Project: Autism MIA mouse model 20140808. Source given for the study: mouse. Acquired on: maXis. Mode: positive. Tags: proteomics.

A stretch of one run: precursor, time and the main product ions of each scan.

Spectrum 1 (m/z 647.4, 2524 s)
>70% | 647.4
10-30% | 645.5, 644.4, 616.7, 107.1, 643.8, 238.1, 644.1, 239.0, 520.6
<10% | 52.2, 584.4, 376.9, 508.1, 545.3, 599.4, 600.0, 403.3

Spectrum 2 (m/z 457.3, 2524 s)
>70% | 457.4
<10% | 234.8, 357.8, 378.3, 455.3, 329.6, 141.1, 226.9, 166.1, 455.2, 452.9, 324.1, 454.3, 433.8, 455.3, 455.2, 195.1, 222.0

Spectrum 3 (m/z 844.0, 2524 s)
>70% | 844.0
10-30% | 841.6, 788.5, 379.2, 841.0, 308.2, 502.9, 455.3, 430.9, 837.5, 372.2, 460.0, 492.4, 801.1, 841.5, 703.9, 793.8, 839.3

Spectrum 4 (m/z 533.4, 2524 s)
>70% | 174.1, 531.3, 533.4
30-70% | 121.9, 327.2, 533.8, 489.8, 227.0, 510.9, 471.3, 362.9
10-30% | 132.1, 517.7, 530.5, 103.3, 256.2, 280.2, 118.1

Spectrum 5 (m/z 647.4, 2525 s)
>70% | 647.4
10-30% | 227.0, 645.5
<10% | 647.5, 335.1, 375.3, 59.5, 578.4, 644.8, 476.2, 159.0, 176.0, 281.0, 644.4, 645.9, 150.0, 469.3, 520.4

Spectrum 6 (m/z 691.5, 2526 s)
>70% | 691.5
10-30% | 688.6, 227.0, 688.4, 447.9, 189.0, 222.2, 471.2, 691.3, 623.1, 689.4, 335.3, 184.1, 354.4, 687.5, 227.2, 553.2, 167.0

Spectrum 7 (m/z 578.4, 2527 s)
>70% | 576.4, 578.6
30-70% | 578.4, 227.0, 575.4, 107.1, 314.4, 545.4, 262.0, 574.7, 509.3, 441.0
10-30% | 305.0, 144.8, 239.1, 401.7, 539.3, 283.3

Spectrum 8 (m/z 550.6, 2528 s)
>70% | 550.6
10-30% | 547.4, 313.2
<10% | 548.4, 547.8, 550.5, 547.3, 247.8, 548.9, 204.1, 209.0, 298.4, 497.1, 143.1, 496.4, 289.1, 547.5, 299.4

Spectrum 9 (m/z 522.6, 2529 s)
>70% | 522.6
10-30% | 298.3, 520.4, 270.2, 388.6, 64.2, 335.2, 246.8
<10% | 389.3, 326.3, 479.0, 133.1, 271.2, 518.8, 522.3, 299.3, 305.5, 405.0

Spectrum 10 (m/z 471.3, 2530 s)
>70% | 471.3
30-70% | 469.3, 266.0
10-30% | 122.3, 468.6, 81.1, 221.1, 271.0, 66.3, 305.2, 413.3, 405.1, 121.0, 259.1, 269.0, 371.2, 405.4, 414.4

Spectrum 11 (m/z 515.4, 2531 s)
>70% | 515.4
30-70% | 515.4, 513.4
10-30% | 499.3, 330.2, 427.2, 455.7, 495.4, 447.4, 210.1, 275.1, 515.3, 159.0, 259.2, 335.3, 163.1, 230.6, 311.1

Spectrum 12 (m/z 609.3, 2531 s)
>70% | 609.3
30-70% | 584.7, 511.0, 607.4
10-30% | 269.0, 606.7, 606.9, 585.0, 337.0, 469.9, 167.1, 264.7, 513.1, 434.2, 178.1, 133.0, 606.4, 165.1

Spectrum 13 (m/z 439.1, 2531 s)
>70% | 437.2
30-70% | 373.2, 439.1, 439.3, 105.1, 267.3, 94.4, 239.1, 370.4, 207.2, 362.3
10-30% | 106.1, 403.3, 313.2, 370.3, 204.1, 405.3, 397.3

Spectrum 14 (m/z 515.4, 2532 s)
>70% | 515.4
10-30% | 512.4, 227.0, 123.1, 177.1, 77.7, 310.3, 330.9, 392.4, 507.7, 369.7, 322.3, 447.4, 455.3, 149.1, 233.1, 267.0, 515.3

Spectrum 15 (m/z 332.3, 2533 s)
>70% | 332.3
30-70% | 332.2, 69.0, 91.1, 217.1, 151.6, 193.0, 130.0, 332.1, 330.3, 271.1, 263.0
10-30% | 301.2, 223.2, 223.8, 273.6, 330.3, 330.2

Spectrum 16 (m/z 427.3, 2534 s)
>70% | 227.0, 427.3
30-70% | 149.0, 159.0, 404.3
10-30% | 133.1, 407.3, 61.5, 109.1, 294.9, 425.3, 425.5, 403.4, 125.1, 150.0, 425.2, 427.2, 89.8

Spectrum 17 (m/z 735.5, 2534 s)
>70% | 735.5
30-70% | 732.4
10-30% | 329.3, 698.3, 705.4, 308.0, 439.2, 664.9, 651.4, 227.0, 364.3, 91.1, 424.9, 729.5, 735.4, 381.2, 665.6, 733.6

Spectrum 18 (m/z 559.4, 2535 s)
>70% | 559.4
10-30% | 556.4, 556.9, 559.1
<10% | 162.1, 527.8, 527.9, 390.3, 557.4, 279.2, 177.1, 199.2, 388.3, 166.1, 212.1, 344.8, 355.0, 392.3

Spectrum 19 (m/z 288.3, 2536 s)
>70% | 288.3
10-30% | 139.9, 219.2, 219.5, 152.1, 218.2, 286.1, 173.0, 221.1, 70.4, 268.3, 288.0, 237.4, 270.3, 288.2, 227.2, 239.0, 220.2

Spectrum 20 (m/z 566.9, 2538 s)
>70% | 227.0, 159.0
30-70% | 362.9, 430.9, 565.3, 294.9, 160.0, 564.6, 496.8, 368.9, 498.4, 537.3
10-30% | 126.3, 559.4, 298.3, 357.2, 363.0, 295.0

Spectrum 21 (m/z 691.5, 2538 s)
>70% | 691.5
30-70% | 227.0
10-30% | 147.0, 371.2, 488.9, 690.0, 420.9, 689.5, 216.9, 298.3, 600.0, 248.1, 485.9, 660.5, 688.0, 689.0, 118.4, 133.0

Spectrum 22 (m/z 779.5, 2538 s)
>70% | 779.5
30-70% | 732.5, 159.0, 369.3, 777.1, 532.3, 778.0, 694.5, 466.4, 665.1, 779.6, 226.9, 654.9, 767.7, 774.7, 225.0, 146.1, 507.3

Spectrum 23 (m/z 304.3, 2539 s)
>70% | 304.3
10-30% | 304.4, 304.3, 75.1, 253.6, 226.0
<10% | 194.3, 46.4, 212.2, 290.7, 59.6, 73.3, 224.7, 229.5, 210.1, 304.1, 103.6, 304.3

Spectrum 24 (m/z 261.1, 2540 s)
>70% | 261.1
10-30% | 259.1, 259.3, 162.0, 178.1, 189.0, 49.7, 169.1, 194.1, 149.7, 117.1, 175.1, 261.0, 194.9
<10% | 50.8

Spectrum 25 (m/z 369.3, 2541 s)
>70% | 369.3
<10% | 369.2, 214.2, 293.4, 279.2, 82.9, 360.6, 68.3, 231.1, 323.7, 367.3, 251.1, 175.1, 152.7, 299.0, 174.1, 367.2, 159.7

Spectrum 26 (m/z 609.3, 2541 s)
>70% | 609.3
30-70% | 227.0, 607.4
10-30% | 329.3, 540.8, 157.1, 525.4, 135.0, 242.9, 131.1, 159.0, 445.8, 130.0, 540.5, 574.4, 319.2, 469.9, 576.9

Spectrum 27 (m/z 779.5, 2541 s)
>70% | 779.5
30-70% | 266.0, 250.2, 303.2, 318.0, 226.9, 235.0, 713.5, 209.1, 335.2, 473.2, 777.8, 373.3, 775.6, 779.3, 732.8, 488.8, 708.4

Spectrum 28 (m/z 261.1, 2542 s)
>70% | 261.1
10-30% | 83.8, 217.1, 251.1, 248.1, 91.1, 220.1, 192.1, 261.0
<10% | 248.7

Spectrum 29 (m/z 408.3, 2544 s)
>70% | 221.2, 195.1
30-70% | 250.2, 222.2, 206.2, 267.2, 233.1, 362.3, 251.2, 134.1, 165.0, 150.1, 213.7, 266.2, 108.0, 248.2, 294.2, 237.2

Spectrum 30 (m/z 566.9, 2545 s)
>70% | 227.0, 430.9
30-70% | 362.9, 159.0, 563.5, 294.9, 565.3, 497.4, 295.0, 497.4
10-30% | 321.1, 363.0, 564.5, 565.4, 135.8, 321.3, 227.2, 327.9

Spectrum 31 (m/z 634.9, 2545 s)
>70% | 227.0, 159.0
30-70% | 632.4, 498.9, 179.2, 430.9, 316.5, 249.1, 259.2, 460.3, 523.4, 634.5, 50.6, 168.0, 501.0, 204.6, 288.9, 348.3

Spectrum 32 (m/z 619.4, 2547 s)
>70% | 619.4
30-70% | 617.5, 616.4
10-30% | 159.0, 199.1, 548.4, 445.4, 349.2, 583.4, 226.9, 345.2, 526.0, 578.4, 366.3, 553.4, 135.0, 228.0, 567.0

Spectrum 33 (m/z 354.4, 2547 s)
>70% | 354.4
<10% | 354.3, 147.1, 202.5, 344.6, 308.8, 144.1, 198.2, 334.3, 352.3, 114.1, 140.4, 287.2, 189.1, 214.4, 264.1, 332.3, 324.8

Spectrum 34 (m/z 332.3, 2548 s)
>70% | 332.3
30-70% | 240.3
10-30% | 198.0, 317.3, 243.0, 186.1, 122.2, 222.3, 140.1, 230.9, 309.1, 91.1, 332.2, 213.0, 330.2, 79.6, 130.0, 317.3

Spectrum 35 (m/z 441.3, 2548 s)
>70% | 441.3, 204.2
30-70% | 317.2, 426.3, 241.2, 408.3, 296.4, 102.1, 439.3, 172.1, 270.1, 397.4, 351.3, 441.4, 353.2, 233.1, 304.2, 404.3

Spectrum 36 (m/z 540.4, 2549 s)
>70% | 327.2, 540.4
30-70% | 540.4, 141.1, 266.0, 538.4, 206.2, 151.6, 540.8, 326.3, 540.8, 470.3, 95.2, 328.2, 439.4, 472.4, 149.0, 284.3

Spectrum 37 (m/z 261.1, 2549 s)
>70% | 261.1
10-30% | 113.0, 152.7, 258.7, 231.6, 158.7, 230.2, 221.2, 234.8, 233.1, 259.1, 102.1, 194.9
<10% | 163.0

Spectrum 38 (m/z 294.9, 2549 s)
>70% | 227.0, 159.0
30-70% | 91.0, 221.1, 115.6, 292.1, 295.2, 110.1
10-30% | 87.0, 114.1, 207.2, 93.4, 192.1, 248.2, 293.1, 47.3, 46.7, 229.3

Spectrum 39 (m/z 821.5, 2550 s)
>70% | 821.5
30-70% | 362.9, 821.3, 685.0
10-30% | 790.5, 414.5, 193.1, 408.3, 343.4, 767.5, 554.9, 605.4, 611.4, 821.4, 643.8, 410.2, 817.5, 422.1

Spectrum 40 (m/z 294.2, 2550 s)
>70% | 159.0
30-70% | 227.0
10-30% | 227.0, 181.8, 104.8, 102.5, 158.0, 228.0, 266.2, 269.1, 292.0, 141.0, 292.3, 109.1, 281.2, 294.2, 248.2, 225.1

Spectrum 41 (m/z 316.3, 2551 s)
>70% | 316.3
30-70% | 103.1, 266.1, 290.9, 207.9, 316.4, 107.1, 226.9, 76.1, 279.6, 303.1, 108.7
10-30% | 316.2, 84.6, 312.2, 316.4, 314.8, 275.7

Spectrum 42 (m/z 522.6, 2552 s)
>70% | 522.6
10-30% | 270.2, 520.4, 520.4, 81.9, 270.3, 459.1, 457.8, 391.4
<10% | 159.0, 245.3, 172.0, 298.3, 365.7, 454.9, 345.3, 457.3, 299.3

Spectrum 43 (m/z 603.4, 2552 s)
>70% | 603.4
30-70% | 469.9, 601.4, 601.4
10-30% | 266.0, 177.1, 263.1, 267.1, 600.4, 601.4, 174.1, 221.2, 430.9, 120.1, 215.8, 468.9, 113.1, 181.1

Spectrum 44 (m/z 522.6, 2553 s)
>70% | 522.6
10-30% | 519.3, 520.9, 268.3, 270.2, 355.4, 409.3, 130.2, 294.4, 520.3, 151.0, 318.0, 322.6, 457.4, 520.6, 301.3, 306.5, 319.0

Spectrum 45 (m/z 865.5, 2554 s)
>70% | 226.9
30-70% | 865.5, 863.6, 861.6, 863.6, 223.1, 861.3, 865.6, 145.1, 289.2, 266.2, 800.0, 413.9, 250.2, 484.3, 669.3, 141.1, 726.5

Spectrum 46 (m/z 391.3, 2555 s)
>70% | 391.3, 70.0, 263.2, 268.2
30-70% | 347.2, 391.3, 391.2, 225.0, 256.0, 258.9, 73.9, 326.0, 389.2, 149.0, 304.2, 223.1, 195.1, 284.3

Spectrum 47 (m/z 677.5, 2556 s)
>70% | 677.5
10-30% | 227.0
<10% | 362.9, 159.0, 238.1, 369.6, 130.0, 349.5, 336.9, 159.0, 366.3, 481.0, 473.2, 363.9, 654.1, 677.3, 677.8, 610.3

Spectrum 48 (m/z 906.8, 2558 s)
>70% | 227.0, 770.9
30-70% | 702.9, 250.2, 566.9, 362.9, 707.0
10-30% | 222.2, 430.9, 162.2, 301.2, 159.0, 772.8, 114.8, 312.9, 635.9, 702.9, 772.5

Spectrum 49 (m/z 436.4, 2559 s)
>70% | 434.3
30-70% | 229.1, 215.0, 239.2, 403.3, 270.2, 168.0, 323.0, 89.7, 369.3, 436.2, 341.3, 366.4, 436.4, 253.0, 320.9, 371.2, 433.4

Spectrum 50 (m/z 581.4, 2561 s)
>70% | 581.4
30-70% | 579.7, 240.9, 578.9, 518.7, 544.4, 579.4, 241.0, 578.7, 362.9, 444.9, 448.9, 227.0, 159.0, 491.3, 578.4, 579.9, 581.8

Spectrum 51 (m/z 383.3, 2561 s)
>70% | 383.3
10-30% | 225.1, 354.4, 284.1, 381.2, 383.1, 253.4, 361.3, 147.0, 381.3, 177.2, 226.2, 296.1, 314.2, 308.1, 341.4, 315.1, 289.3

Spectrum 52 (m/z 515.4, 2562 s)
>70% | 515.4
30-70% | 513.3, 515.4
10-30% | 512.2, 312.2, 446.4, 512.4, 108.0, 195.1, 242.9, 335.9, 205.1, 217.0, 509.4, 513.4, 394.2, 447.4, 151.1

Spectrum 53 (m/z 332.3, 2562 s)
>70% | 332.3
10-30% | 189.1, 159.7, 266.0, 198.0, 237.6, 150.7, 274.2, 119.1, 268.9, 130.0, 330.5, 169.1, 265.0, 317.2, 231.1, 240.3, 303.9

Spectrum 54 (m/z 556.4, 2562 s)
>70% | 556.4
30-70% | 554.4
10-30% | 553.3, 216.9, 181.0, 270.3, 488.8, 553.4, 554.5, 400.1, 201.5, 284.7, 554.4, 158.4, 458.2, 314.2, 133.1, 422.9

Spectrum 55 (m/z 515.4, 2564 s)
>70% | 515.4
10-30% | 513.4, 242.9, 125.0, 216.2, 176.1
<10% | 471.3, 169.1, 413.3, 250.0, 243.0, 433.3, 472.4, 409.0, 513.3, 177.1, 250.2, 373.8

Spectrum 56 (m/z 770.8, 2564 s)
>70% | 227.0
30-70% | 498.9, 634.9, 362.9, 430.9, 294.9
10-30% | 369.3, 266.1, 499.9, 524.0, 738.0, 565.1, 702.9, 770.9, 725.0, 84.1, 566.9, 733.5

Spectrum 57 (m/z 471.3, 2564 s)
>70% | 471.3
10-30% | 469.3, 171.0, 137.0, 468.3, 110.2, 153.0, 105.0
<10% | 331.2, 471.2, 225.1, 155.0, 354.4, 395.7, 201.0, 375.2, 122.1, 132.1

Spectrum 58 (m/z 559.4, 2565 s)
>70% | 559.4
30-70% | 556.4
10-30% | 222.9, 188.1, 524.5, 220.0, 448.8, 559.3, 339.1, 227.0, 556.8, 555.8, 282.8, 557.4, 423.3, 543.3, 559.5, 557.3

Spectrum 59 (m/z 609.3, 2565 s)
>70% | 609.3
30-70% | 607.4, 607.4, 606.7, 168.8
10-30% | 404.9, 135.5, 355.1, 174.1, 227.0, 279.8, 579.3, 333.9, 475.1, 496.3, 311.2, 272.9, 330.1

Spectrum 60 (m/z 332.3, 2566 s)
>70% | 332.3
10-30% | 198.0, 330.0, 154.1, 91.1, 226.0, 330.2, 176.9, 263.1, 240.3, 293.0, 330.2, 236.0, 320.6
<10% | 266.0, 318.2, 313.3, 241.3

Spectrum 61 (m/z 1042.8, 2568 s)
>70% | 362.9, 226.9
30-70% | 430.9, 906.8, 498.9, 770.8, 702.9, 159.0, 187.7, 300.9, 997.9, 483.4, 932.8, 997.8, 1000.3, 474.9, 497.4, 772.8

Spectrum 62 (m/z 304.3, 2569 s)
>70% | 304.3
10-30% | 91.1, 212.2, 170.1, 130.6, 189.0, 213.2, 212.3, 263.2
<10% | 210.7, 121.2, 155.6, 206.1, 304.1, 302.2, 148.1, 222.5, 157.0

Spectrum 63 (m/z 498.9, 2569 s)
>70% | 227.0
30-70% | 497.4, 362.9
10-30% | 159.0, 497.3, 363.0, 497.3, 430.4, 226.5, 165.1, 374.3, 47.0, 202.1, 265.5
<10% | 431.9, 431.4, 363.9, 430.9

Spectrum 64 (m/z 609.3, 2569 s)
>70% | 609.3
30-70% | 607.4, 266.0, 272.2, 329.2, 607.3
10-30% | 578.9, 318.3, 585.0, 472.9, 130.0, 348.9, 473.3, 606.4, 607.3, 133.0, 434.8, 267.0

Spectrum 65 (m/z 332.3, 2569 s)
>70% | 332.3
30-70% | 240.3, 332.3, 196.1, 226.2, 198.0
10-30% | 91.1, 332.2, 220.2, 332.3, 241.3, 266.0, 314.2, 161.1, 143.1, 280.9, 204.2, 317.3

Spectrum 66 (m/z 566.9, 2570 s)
>70% | 362.9
30-70% | 294.9, 159.0, 226.9, 430.9, 565.3
10-30% | 226.9, 227.0, 86.0, 256.5, 564.6, 229.0, 100.1, 533.8, 330.6, 75.7, 183.4, 397.3

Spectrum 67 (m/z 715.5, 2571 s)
>70% | 715.5
30-70% | 446.9, 713.5, 696.1
10-30% | 651.4, 271.0, 575.3, 712.4, 334.9, 647.4, 241.0, 702.1, 227.0, 55.5, 649.4, 420.9, 670.8, 242.9

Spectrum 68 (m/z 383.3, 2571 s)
>70% | 383.3
30-70% | 381.3, 196.7, 268.2, 381.4
10-30% | 266.1, 357.2, 113.1, 381.2, 140.1, 313.2, 378.9, 282.3, 277.2, 298.2, 344.2, 383.2, 254.3

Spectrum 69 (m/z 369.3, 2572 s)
>70% | 369.3
10-30% | 147.1, 237.5, 129.1, 168.0
<10% | 84.0, 369.4, 131.1, 150.1, 329.3, 366.3, 183.6, 325.2, 366.4, 239.7, 142.6, 171.0, 233.3

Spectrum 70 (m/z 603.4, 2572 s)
>70% | 603.4
30-70% | 603.5
10-30% | 198.0, 148.2, 601.5, 577.5, 272.2, 283.1, 266.0, 523.3, 601.3, 401.9, 498.9, 601.0, 276.1, 434.2, 130.0, 150.0

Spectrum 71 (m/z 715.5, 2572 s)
>70% | 715.5
10-30% | 226.9, 713.5, 430.9, 564.9, 257.2, 369.3, 678.9, 715.6, 195.1, 713.9, 556.9, 713.5, 398.9, 647.3
<10% | 486.3, 670.8, 711.5

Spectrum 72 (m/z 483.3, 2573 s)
>70% | 483.4
30-70% | 481.3, 395.3, 169.0, 153.0, 215.0, 232.1, 480.3, 195.5, 411.5, 415.3, 481.3, 447.4, 481.4, 141.1, 315.2, 481.6, 437.3

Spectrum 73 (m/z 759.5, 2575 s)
>70% | 759.5
30-70% | 754.4, 271.0, 141.1
10-30% | 756.5, 725.5, 755.5, 159.0, 534.4, 379.3, 715.0, 714.4, 717.3, 286.1, 387.6, 473.3, 538.4, 712.4

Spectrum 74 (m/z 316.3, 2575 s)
>70% | 316.3
30-70% | 106.1, 314.2, 166.2, 91.4
10-30% | 214.1, 159.1, 314.3, 222.0, 189.1, 297.2
<10% | 264.3
